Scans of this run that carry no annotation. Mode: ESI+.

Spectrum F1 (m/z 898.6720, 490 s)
693.619 → 8
715.586 → 23
715.621 → 12
778.608 → 6
779.602 → 22
779.633 → 8
811.609 → 21
815.697 → 5
837.677 → 15
838.680 → 164
839.596 → 168
840.678 → 13
840.703 → 9
846.171 → 10
846.679 → 19
898.666 → 999

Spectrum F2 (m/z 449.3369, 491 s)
59.063 → 474
162.012 → 15
306.114 → 17
348.224 → 11
350.220 → 11
350.338 → 80
366.196 → 11
366.210 → 52
407.177 → 23
410.306 → 18
410.335 → 175
410.837 → 35
411.326 → 24
419.337 → 365
419.822 → 69
428.313 → 18
428.334 → 40
428.828 → 110
449.339 → 999

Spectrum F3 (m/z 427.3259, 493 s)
59.064 → 8
59.080 → 5
100.113 → 21
101.116 → 8
118.921 → 25
136.931 → 10
162.947 → 134
184.074 → 16
185.121 → 18
222.027 → 54
240.029 → 15
264.268 → 119
295.212 → 14
308.213 → 17
368.382 → 13
383.166 → 6
406.348 → 10
418.322 → 214
427.327 → 999

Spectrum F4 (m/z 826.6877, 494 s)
184.073 → 365
632.630 → 22
654.615 → 119
767.597 → 30
768.593 → 23
778.603 → 315
797.688 → 21
815.698 → 999

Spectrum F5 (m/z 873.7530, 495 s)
184.073 → 161
815.698 → 999
873.751 → 161

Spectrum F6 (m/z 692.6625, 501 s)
59.065 → 85
262.250 → 18
263.229 → 27
280.264 → 21
310.309 → 19
319.266 → 28
327.335 → 16
369.344 → 20
395.319 → 28
454.419 → 25
545.474 → 11
593.591 → 87
593.615 → 41
601.535 → 22
616.573 → 15
630.622 → 34
657.531 → 21
657.563 → 48
674.640 → 27
674.667 → 10
675.565 → 64
692.662 → 999

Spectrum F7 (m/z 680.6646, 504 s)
59.064 → 184
264.268 → 13
381.301 → 166
383.319 → 29
409.329 → 7
435.349 → 7
437.370 → 7
463.380 → 15
491.415 → 15
495.269 → 13
519.440 → 13
551.325 → 9
581.608 → 21
603.534 → 48
604.605 → 47
607.394 → 19
622.603 → 10
662.645 → 15
663.455 → 68
663.560 → 7
678.481 → 8
680.664 → 999

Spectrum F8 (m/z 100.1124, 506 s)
53.041 → 45
55.057 → 999
83.087 → 736
100.114 → 681

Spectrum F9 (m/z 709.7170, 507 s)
88.113 → 266
236.236 → 89
264.267 → 27
574.599 → 13
586.592 → 53
604.599 → 626
610.612 → 31
622.607 → 227
709.713 → 999

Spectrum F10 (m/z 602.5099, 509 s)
59.061 → 8
88.076 → 61
88.114 → 215
170.124 → 10
303.204 → 52
385.318 → 15
417.249 → 15
515.342 → 37
525.219 → 34
537.258 → 19
602.502 → 999

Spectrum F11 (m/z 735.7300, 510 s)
88.113 → 236
184.074 → 12
262.254 → 83
264.268 → 17
278.286 → 28
280.264 → 16
282.281 → 16
600.608 → 17
612.608 → 46
618.618 → 146
630.619 → 552
636.630 → 78
648.630 → 185
718.538 → 16
735.733 → 999

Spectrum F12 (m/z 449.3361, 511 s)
59.063 → 656
350.340 → 158
350.354 → 23
366.180 → 24
419.332 → 38
449.338 → 999

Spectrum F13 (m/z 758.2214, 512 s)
147.065 → 12
184.073 → 76
207.033 → 15
221.085 → 33
266.997 → 5
281.050 → 118
283.289 → 5
326.962 → 7
341.017 → 51
355.070 → 37
415.035 → 40
429.088 → 73
503.107 → 97
755.814 → 6
758.215 → 999

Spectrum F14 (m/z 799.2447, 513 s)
59.061 → 74
184.064 → 29
184.076 → 99
337.274 → 27
338.271 → 9
391.286 → 29
670.610 → 136
737.442 → 107
782.562 → 82
799.245 → 999

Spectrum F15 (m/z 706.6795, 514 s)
59.063 → 96
262.251 → 14
333.277 → 317
339.288 → 196
359.296 → 13
385.347 → 84
407.315 → 103
409.327 → 56
411.347 → 58
433.333 → 44
461.358 → 13
545.449 → 22
547.470 → 20
573.493 → 26
591.586 → 13
601.522 → 36
607.627 → 60
630.617 → 21
648.636 → 17
671.558 → 229
689.570 → 318
706.678 → 999

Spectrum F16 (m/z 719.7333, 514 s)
59.067 → 31
88.080 → 16
88.113 → 327
184.075 → 85
282.277 → 14
283.267 → 14
283.283 → 32
283.291 → 32
308.290 → 15
339.289 → 31
340.297 → 46
594.714 → 31
600.622 → 46
602.567 → 31
602.629 → 31
604.547 → 62
614.626 → 21
618.610 → 143
620.622 → 94
632.629 → 452
702.565 → 55
719.732 → 999

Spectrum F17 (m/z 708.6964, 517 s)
59.063 → 91
88.114 → 44
265.265 → 22
369.348 → 25
386.350 → 62
387.358 → 37
412.356 → 24
434.328 → 36
495.257 → 31
551.336 → 55
593.513 → 26
593.560 → 30
607.412 → 35
621.623 → 24
631.619 → 25
645.633 → 54
663.455 → 92
667.218 → 31
673.580 → 51
691.558 → 32
691.588 → 54
708.694 → 999

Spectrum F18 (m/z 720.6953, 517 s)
59.063 → 59
100.112 → 6
184.073 → 22
369.349 → 23
579.533 → 213
600.593 → 9
601.623 → 6
605.552 → 28
618.612 → 19
619.614 → 82
621.634 → 40
626.619 → 5
633.639 → 10
644.631 → 17
685.657 → 9
703.551 → 7
718.348 → 11
718.408 → 6
720.698 → 999

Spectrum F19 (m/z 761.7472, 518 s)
184.073 → 280
185.077 → 43
264.268 → 112
278.283 → 53
282.280 → 21
310.311 → 21
614.626 → 23
626.620 → 90
644.631 → 999
662.640 → 310
744.558 → 35
761.747 → 228

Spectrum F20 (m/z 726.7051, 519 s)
59.063 → 51
88.075 → 61
88.113 → 240
89.114 → 26
308.297 → 31
310.307 → 26
369.351 → 77
370.353 → 47
467.409 → 23
619.618 → 29
620.627 → 24
621.631 → 103
625.636 → 34
626.630 → 40
627.650 → 40
639.636 → 54
639.659 → 26
658.605 → 33
667.483 → 48
708.600 → 28
709.615 → 50
726.711 → 999

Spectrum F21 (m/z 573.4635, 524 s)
59.063 → 213
100.112 → 9
253.985 → 10
348.195 → 10
349.187 → 6
405.252 → 12
513.188 → 28
555.384 → 7
556.411 → 15
573.466 → 999

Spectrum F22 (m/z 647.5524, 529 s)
332.321 → 24
360.356 → 34
612.593 → 414
630.595 → 13
647.553 → 999

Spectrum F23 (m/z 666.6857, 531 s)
59.063 → 90
264.272 → 57
311.316 → 39
313.276 → 20
369.353 → 70
631.523 → 39
631.560 → 100
631.588 → 14
632.620 → 28
648.559 → 21
648.639 → 175
648.687 → 11
649.513 → 14
649.547 → 7
666.684 → 999

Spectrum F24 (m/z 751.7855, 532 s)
102.128 → 89
264.268 → 83
265.272 → 116
266.276 → 33
283.283 → 21
615.627 → 28
616.629 → 88
632.631 → 102
633.637 → 314
634.640 → 999
650.645 → 36
651.645 → 111
652.651 → 307

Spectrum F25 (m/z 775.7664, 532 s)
59.063 → 78
88.113 → 20
125.109 → 37
184.075 → 93
262.249 → 38
264.266 → 97
290.281 → 24
292.299 → 41
576.518 → 32
640.639 → 128
658.645 → 999
673.644 → 22
674.622 → 41
676.663 → 329
715.460 → 220
715.563 → 38
775.760 → 452

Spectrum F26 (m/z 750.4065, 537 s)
709.378 → 999
750.405 → 165

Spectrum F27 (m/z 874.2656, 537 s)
59.064 → 74
184.072 → 57
185.076 → 16
559.465 → 7
577.479 → 13
786.563 → 12
786.596 → 78
787.557 → 12
787.602 → 61
787.645 → 31
815.589 → 8
815.688 → 12
825.040 → 8
855.725 → 16
856.180 → 8
874.264 → 999

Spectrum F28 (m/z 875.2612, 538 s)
59.064 → 34
184.074 → 54
575.500 → 18
686.645 → 20
787.593 → 40
787.665 → 28
788.573 → 28
788.610 → 21
813.138 → 7
815.577 → 14
840.517 → 29
875.264 → 999

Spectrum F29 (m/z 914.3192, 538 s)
100.113 → 162
595.473 → 15
597.490 → 134
599.494 → 186
601.500 → 122
601.525 → 67
615.498 → 31
617.505 → 16
618.524 → 24
751.600 → 26
829.603 → 18
855.676 → 37
856.704 → 46
879.731 → 749
897.742 → 57
914.314 → 999

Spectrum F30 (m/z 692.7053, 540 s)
59.062 → 86
88.113 → 16
235.054 → 15
291.117 → 28
347.180 → 86
348.179 → 93
393.326 → 13
403.237 → 49
404.238 → 40
459.303 → 55
460.301 → 71
460.332 → 14
486.311 → 14
577.524 → 15
593.605 → 29
634.662 → 44
657.569 → 47
674.666 → 40
675.534 → 16
686.630 → 59
686.670 → 17
692.701 → 999

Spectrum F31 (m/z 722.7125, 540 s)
59.063 → 111
88.114 → 14
278.282 → 8
369.351 → 9
423.345 → 15
425.363 → 38
451.382 → 14
463.379 → 10
477.392 → 21
505.425 → 10
533.455 → 9
547.474 → 17
561.490 → 16
579.536 → 9
605.650 → 13
607.570 → 16
622.651 → 12
623.651 → 62
635.651 → 18
646.647 → 31
704.684 → 16
722.711 → 999

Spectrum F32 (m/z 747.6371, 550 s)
59.064 → 83
88.077 → 373
88.114 → 240
89.080 → 98
89.119 → 46
102.130 → 32
184.075 → 181
185.074 → 86
266.278 → 71
327.269 → 32
524.464 → 63
606.552 → 39
630.661 → 173
640.614 → 70
648.665 → 211
648.686 → 70
679.603 → 31
681.622 → 216
687.623 → 184
687.673 → 31
712.610 → 42
747.646 → 999

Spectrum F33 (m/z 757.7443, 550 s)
55.058 → 19
83.087 → 56
100.113 → 719
337.240 → 25
338.245 → 20
697.587 → 82
755.318 → 18
757.741 → 999

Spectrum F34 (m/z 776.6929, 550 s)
88.113 → 93
100.114 → 84
132.136 → 83
184.072 → 70
184.080 → 64
360.355 → 51
432.357 → 53
477.394 → 73
478.398 → 77
480.411 → 53
503.368 → 69
549.481 → 72
577.521 → 490
579.550 → 58
640.626 → 999
675.667 → 312
716.470 → 72
716.566 → 57
716.593 → 60
758.655 → 84
759.583 → 78
759.721 → 78

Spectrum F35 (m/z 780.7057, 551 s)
88.077 → 59
88.114 → 153
100.113 → 75
184.073 → 330
221.049 → 56
223.045 → 66
475.330 → 178
491.326 → 65
495.440 → 60
507.397 → 66
523.466 → 104
549.489 → 204
551.497 → 163
577.517 → 999
597.486 → 238
640.625 → 382
641.623 → 78
698.598 → 97
721.473 → 292
727.616 → 115
745.619 → 977
763.636 → 113

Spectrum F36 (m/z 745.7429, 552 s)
70.067 → 31
88.077 → 999
88.113 → 785
184.077 → 30
680.618 → 45
685.627 → 26
727.594 → 26

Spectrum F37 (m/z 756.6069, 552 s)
100.113 → 80
184.076 → 18
337.242 → 203
397.297 → 21
416.313 → 12
696.584 → 358
756.605 → 999

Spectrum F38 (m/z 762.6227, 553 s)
184.074 → 83
263.238 → 28
343.256 → 21
463.379 → 266
465.393 → 691
491.409 → 401
517.425 → 26
519.439 → 132
545.456 → 172
547.474 → 42
573.486 → 413
575.505 → 43
601.515 → 281
680.621 → 999
702.604 → 66
745.630 → 105
760.210 → 27

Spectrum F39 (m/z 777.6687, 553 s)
59.063 → 78
264.269 → 48
292.300 → 86
578.519 → 15
641.627 → 26
642.655 → 79
660.660 → 745
678.673 → 228
777.668 → 999

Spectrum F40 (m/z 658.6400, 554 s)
360.353 → 138
369.352 → 155
640.628 → 999
641.588 → 30
658.645 → 771

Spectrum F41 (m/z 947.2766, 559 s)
59.063 → 45
100.114 → 13
102.133 → 6
780.564 → 7
804.549 → 14
854.629 → 8
880.475 → 6
944.251 → 6
947.283 → 999

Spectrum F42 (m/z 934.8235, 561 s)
59.063 → 18
88.114 → 22
100.113 → 5
184.072 → 10
219.174 → 7
597.491 → 7
601.521 → 6
603.529 → 6
623.503 → 11
633.507 → 5
635.532 → 7
649.511 → 7
827.681 → 6
857.705 → 8
876.734 → 5
883.769 → 5
899.770 → 25
917.723 → 24
934.820 → 999

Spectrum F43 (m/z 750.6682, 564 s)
88.113 → 75
449.361 → 12
451.377 → 67
453.393 → 71
463.375 → 22
477.394 → 59
479.410 → 30
491.411 → 18
493.425 → 61
505.425 → 17
521.459 → 26
535.469 → 11
549.487 → 118
561.485 → 21
563.505 → 19
575.501 → 26
577.515 → 15
589.516 → 16
603.540 → 11
651.679 → 21
715.588 → 11
750.657 → 999

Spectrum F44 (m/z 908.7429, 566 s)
88.076 → 5
88.114 → 9
184.073 → 15
313.276 → 16
587.463 → 21
589.484 → 11
597.485 → 125
599.501 → 115
609.446 → 6
621.492 → 7
623.501 → 12
625.513 → 18
649.516 → 10
823.654 → 7
873.714 → 9
891.702 → 77
908.737 → 999

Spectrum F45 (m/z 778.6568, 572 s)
193.018 → 31
209.011 → 20
221.048 → 169
237.042 → 32
461.291 → 63
473.329 → 284
489.325 → 36
491.350 → 18
713.573 → 53
725.609 → 111
743.619 → 881
760.746 → 72
761.636 → 70
778.659 → 999

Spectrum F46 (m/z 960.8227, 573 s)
88.077 → 10
88.113 → 48
100.113 → 9
571.474 → 6
613.479 → 9
623.501 → 15
625.518 → 36
639.487 → 14
647.496 → 14
649.518 → 116
651.528 → 11
673.508 → 5
796.650 → 6
925.782 → 20
943.736 → 41
943.820 → 7
960.837 → 999

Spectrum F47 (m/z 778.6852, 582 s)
221.048 → 79
473.326 → 109
477.396 → 27
479.409 → 84
481.424 → 90
491.406 → 32
505.424 → 79
507.442 → 51
519.441 → 28
521.455 → 130
522.524 → 26
533.451 → 28
535.471 → 26
549.482 → 44
561.486 → 46
563.504 → 32
575.501 → 33
577.517 → 107
725.609 → 27
743.619 → 339
761.631 → 32
778.685 → 999

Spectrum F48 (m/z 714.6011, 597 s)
135.118 → 20
147.118 → 25
161.135 → 46
259.240 → 28
367.335 → 250
368.183 → 20
369.352 → 999
385.346 → 143
714.607 → 649

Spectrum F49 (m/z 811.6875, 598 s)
184.073 → 999
185.077 → 124
509.458 → 76
531.440 → 67
561.495 → 33
689.591 → 32
776.615 → 51

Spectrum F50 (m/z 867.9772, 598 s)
88.113 → 297
116.145 → 341
117.112 → 86
264.266 → 128
265.253 → 172
523.460 → 181
552.505 → 787
568.510 → 251
577.535 → 253
579.516 → 190
580.507 → 127
580.535 → 567
585.578 → 128
594.500 → 193
594.521 → 881
606.540 → 195
608.537 → 195
622.533 → 197
780.762 → 221
850.736 → 538
850.770 → 999
850.812 → 154

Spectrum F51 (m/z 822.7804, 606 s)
263.238 → 30
264.240 → 27
520.444 → 62
521.454 → 171
522.460 → 318
523.468 → 585
524.476 → 843
525.479 → 803
547.472 → 247
548.476 → 839
549.480 → 999
550.492 → 215
551.495 → 253
575.503 → 168
576.508 → 632
577.511 → 869
578.523 → 107
579.526 → 161
604.539 → 91
605.541 → 153
805.720 → 79
820.111 → 28

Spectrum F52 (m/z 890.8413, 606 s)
88.077 → 120
88.114 → 591
100.113 → 46
575.502 → 147
577.519 → 999
579.535 → 273
591.499 → 48
603.534 → 211
605.549 → 113
617.510 → 52
873.748 → 244

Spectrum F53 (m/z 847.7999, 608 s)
261.221 → 39
263.236 → 44
313.272 → 42
546.459 → 45
547.471 → 391
548.474 → 636
549.486 → 597
550.489 → 926
551.502 → 204
552.506 → 369
573.486 → 611
574.489 → 999
575.501 → 385
576.504 → 729
577.517 → 66
578.521 → 133
601.518 → 276
602.520 → 608
603.531 → 46
604.536 → 104
812.721 → 100
830.729 → 393

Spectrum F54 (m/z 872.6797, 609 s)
239.236 → 27
245.226 → 37
261.221 → 53
263.236 → 108
313.274 → 58
319.263 → 30
337.274 → 51
339.289 → 28
525.465 → 22
573.484 → 553
575.499 → 999
577.513 → 277
599.499 → 837
601.514 → 530
603.531 → 41
837.731 → 122
855.738 → 869
869.980 → 57

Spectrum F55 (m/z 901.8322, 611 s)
263.235 → 24
264.240 → 22
265.249 → 20
599.500 → 97
600.504 → 429
601.509 → 845
602.515 → 999
603.523 → 954
604.527 → 799
605.540 → 145
606.542 → 113
866.755 → 84
883.761 → 36
884.766 → 802
898.908 → 27

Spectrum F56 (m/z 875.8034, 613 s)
261.221 → 60
262.225 → 71
314.277 → 59
550.488 → 66
551.492 → 106
552.497 → 82
573.485 → 65
574.488 → 273
575.493 → 573
576.501 → 720
577.512 → 643
578.518 → 999
579.524 → 829
580.528 → 617
599.501 → 57
600.507 → 304
601.509 → 763
602.515 → 806
603.524 → 126
604.528 → 124
840.739 → 139
858.752 → 861

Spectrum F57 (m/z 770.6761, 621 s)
100.113 → 187
184.073 → 163
341.184 → 83
342.183 → 31
629.551 → 57
770.681 → 999

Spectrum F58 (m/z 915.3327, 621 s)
609.865 → 85
610.871 → 673
611.878 → 685
612.883 → 484
613.890 → 211
614.893 → 26
915.331 → 999

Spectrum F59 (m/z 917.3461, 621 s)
611.879 → 221
612.883 → 999
613.889 → 766
614.895 → 141
914.407 → 21
917.341 → 973

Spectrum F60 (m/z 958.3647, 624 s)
59.064 → 43
74.098 → 48
83.087 → 20
88.077 → 13
88.114 → 37
100.113 → 178
101.115 → 29
102.130 → 59
563.504 → 14
895.858 → 18
941.770 → 24
954.800 → 22
956.774 → 17
958.370 → 999

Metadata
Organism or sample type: Homo sapiens
Method: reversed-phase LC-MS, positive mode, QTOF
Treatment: rest
Clinical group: scleroderma, low risk of PAH
Material: plasma
Data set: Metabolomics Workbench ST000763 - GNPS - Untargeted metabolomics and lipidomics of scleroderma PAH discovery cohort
